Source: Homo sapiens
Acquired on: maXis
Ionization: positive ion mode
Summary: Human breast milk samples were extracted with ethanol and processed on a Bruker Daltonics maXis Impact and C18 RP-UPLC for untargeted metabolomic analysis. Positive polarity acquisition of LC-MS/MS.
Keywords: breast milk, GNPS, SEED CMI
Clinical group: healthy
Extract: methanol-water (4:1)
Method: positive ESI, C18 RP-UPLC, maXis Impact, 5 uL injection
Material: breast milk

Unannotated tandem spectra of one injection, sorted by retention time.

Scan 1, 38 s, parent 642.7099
97.0285, 4
182.0310, 5
248.0181, 5
263.0578, 7
272.0681, 14
281.0675, 10
321.0486, 9
353.0953, 12
362.0998, 100
363.0905, 5
365.1118, 5
480.1242, 5

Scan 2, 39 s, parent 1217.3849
163.0576, 5
325.1126, 9
343.1254, 10
360.1442, 5
362.0970, 100
363.0974, 5
365.1059, 18
533.1575, 68
533.6559, 30
534.1591, 19
704.2285, 5
704.7160, 6
876.2981, 6

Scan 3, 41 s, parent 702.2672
145.0499, 7
163.0603, 36
272.0620, 8
281.0710, 7
325.1128, 14
353.0916, 17
362.0977, 100
363.0993, 6
365.1052, 11

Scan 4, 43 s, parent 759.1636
261.0279, 18
279.0368, 32
297.0469, 11
321.0504, 58
322.0537, 9
365.1037, 9
393.0706, 13
417.0457, 39
419.0506, 19
435.0576, 43
483.1009, 100
484.1148, 11
603.1456, 51
604.1513, 15

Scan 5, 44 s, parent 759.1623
261.0322, 19
279.0407, 44
279.0890, 6
297.0443, 7
321.0515, 42
393.0741, 7
417.0483, 36
419.0415, 8
435.0583, 36
436.0656, 9
437.0500, 5
483.1007, 100
484.1077, 16
603.1417, 28

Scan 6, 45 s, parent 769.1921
261.0319, 30
279.0380, 46
321.0515, 70
365.1032, 45
366.1113, 12
367.0620, 11
418.7024, 10
427.0753, 51
483.1034, 100
484.0994, 25
541.0914, 11
543.1138, 10
603.1379, 30
622.0432, 12

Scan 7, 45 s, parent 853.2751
186.0739, 5
204.0867, 23
365.1115, 16
366.1447, 11
367.1383, 5
367.1657, 4
378.0319, 5
435.1202, 7
480.1417, 5
508.1591, 8
509.1477, 6
511.1614, 100
512.1854, 17
513.1582, 5

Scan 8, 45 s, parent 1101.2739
321.0544, 14
365.1065, 22
417.0501, 24
435.0536, 38
437.0553, 15
483.1006, 38
484.1102, 9
603.1412, 100
604.1491, 21
605.1458, 12
663.1714, 14
723.2147, 13
759.1586, 46
761.1562, 30

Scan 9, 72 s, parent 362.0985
85.0309, 41
109.0287, 44
140.0211, 38
143.0023, 85
145.0535, 44
157.0138, 40
163.0580, 42
182.0349, 40
187.0150, 42
191.0397, 100
213.0111, 42
285.9926, 55
297.0005, 38
305.0883, 75

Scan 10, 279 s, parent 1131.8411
169.1331, 55
183.1497, 100
185.1645, 40
197.1298, 45
205.1217, 35
211.1446, 65
213.1618, 40
280.1648, 34
310.2126, 57
354.1750, 57
426.2371, 57
453.2425, 37
552.3158, 39
572.3310, 49

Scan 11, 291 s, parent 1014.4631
169.1344, 22
183.1474, 21
226.1201, 100
280.1682, 20
295.1813, 19
323.1710, 32
325.1906, 27
354.1797, 24
355.2280, 39
464.2311, 18
511.2943, 25
624.3800, 20
697.3657, 24
890.0150, 23

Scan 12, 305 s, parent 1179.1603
198.1233, 15
211.1431, 24
226.1195, 100
323.1759, 20
327.1653, 17
341.1820, 57
342.1855, 15
436.2551, 41
511.2841, 28
598.2944, 14
719.3842, 15
887.4807, 14
905.4836, 19
1059.6055, 16

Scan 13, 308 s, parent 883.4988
181.0986, 14
183.1484, 16
198.1252, 14
211.1406, 20
217.1352, 14
226.1179, 100
323.1723, 16
339.2040, 15
341.1798, 26
436.2526, 28
511.2988, 19
624.3734, 23
640.3775, 15
719.3834, 15

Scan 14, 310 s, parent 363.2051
91.0572, 4
159.1186, 4
183.0708, 18
184.0737, 5
201.0786, 17
219.0882, 40
220.0927, 6
237.0997, 100
238.1035, 21
255.1138, 10
346.2100, 4

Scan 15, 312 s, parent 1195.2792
183.1477, 45
211.1438, 62
226.1180, 100
268.1289, 35
286.1392, 52
323.1667, 29
339.2035, 34
371.2315, 30
381.2108, 44
399.2223, 66
436.2578, 48
511.2865, 46
598.3052, 38
624.3654, 45

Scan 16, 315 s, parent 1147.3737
183.1490, 58
203.1212, 43
211.1448, 63
226.1168, 100
323.1771, 54
327.1655, 30
339.2035, 29
436.2519, 47
470.2389, 33
511.2892, 33
598.3068, 31
624.3676, 34
1143.6527, 35
1144.6639, 29

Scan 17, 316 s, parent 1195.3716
183.1472, 38
185.0923, 29
211.1459, 29
226.1170, 100
268.1270, 54
286.1392, 68
323.1714, 40
371.2313, 29
381.2146, 71
436.2557, 48
470.2363, 29
624.3759, 37
946.5356, 37
1143.6512, 37

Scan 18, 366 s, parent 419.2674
211.1021, 14
229.1121, 16
247.1209, 62
248.1250, 7
265.1323, 100
266.1342, 12
283.1416, 7

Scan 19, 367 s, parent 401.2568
211.1023, 12
229.1095, 21
247.1221, 64
249.1552, 5
265.1330, 100
266.1404, 11
267.1370, 4
283.1433, 10

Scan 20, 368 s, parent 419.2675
211.1001, 14
229.1110, 18
230.1152, 5
247.1211, 62
248.1268, 6
265.1326, 100
266.1359, 11
283.1411, 14

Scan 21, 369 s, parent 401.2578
86.9756, 5
211.0984, 12
229.1094, 16
230.1104, 5
247.1201, 68
248.1240, 6
249.1516, 13
265.1319, 100
266.1414, 4
267.1317, 9
283.1423, 7

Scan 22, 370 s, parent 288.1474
112.9903, 7
121.1024, 10
133.0816, 6
138.0511, 7
176.9872, 7
211.0986, 23
229.1106, 35
247.1228, 73
248.1240, 12
263.9368, 6
265.1300, 100
266.1346, 7
283.1423, 15
285.1371, 7

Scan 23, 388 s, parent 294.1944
112.9915, 30
131.0011, 41
149.0119, 38
167.0219, 41
202.1913, 7
223.0486, 34
224.0482, 14
238.1205, 7
239.1335, 37
240.1344, 8
257.1402, 42
257.2079, 9
275.1520, 100
276.1532, 13

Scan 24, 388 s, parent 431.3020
131.0002, 46
149.0139, 38
167.0219, 45
203.1098, 42
223.0482, 100
257.1460, 25
257.2094, 29
275.1534, 59
293.1636, 34
294.1649, 24
294.1926, 41
331.1797, 53
349.1888, 32
350.1897, 25

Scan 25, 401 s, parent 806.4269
152.0722, 18
170.0829, 8
341.3061, 100
342.3076, 11
429.0386, 6
482.3214, 6
542.3210, 18
560.3345, 60
561.3344, 25
590.3483, 17
622.0240, 8
700.5538, 6
712.5468, 7
806.4215, 7

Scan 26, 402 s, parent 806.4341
136.0791, 8
140.0688, 11
188.0922, 13
220.0315, 13
341.3055, 100
342.3096, 24
464.3170, 8
482.3196, 18
542.3393, 15
560.3354, 96
561.3405, 15
562.3331, 12
590.3494, 21
806.4313, 9

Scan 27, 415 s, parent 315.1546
110.9889, 4
165.0321, 6
239.1322, 18
240.1359, 5
257.1424, 25
271.0992, 4
275.1518, 100
276.1550, 17
291.1280, 8
293.1621, 40
294.1689, 6
311.1719, 11

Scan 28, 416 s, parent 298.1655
93.0321, 4
105.0685, 4
165.0020, 4
237.0816, 4
239.1348, 10
257.1438, 40
275.1523, 100
276.1528, 8
293.1648, 31
294.1735, 8

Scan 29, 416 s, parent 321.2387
91.0512, 6
113.0716, 5
168.9692, 6
210.9616, 5
219.0934, 6
239.1262, 10
243.1243, 6
257.1403, 12
259.1523, 5
275.1537, 100
276.1572, 19
293.1637, 20
304.0623, 6
319.1721, 6

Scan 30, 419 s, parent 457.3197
239.1330, 16
257.1424, 23
275.1528, 100
276.1551, 15
277.1863, 5
293.1642, 38
294.1670, 4
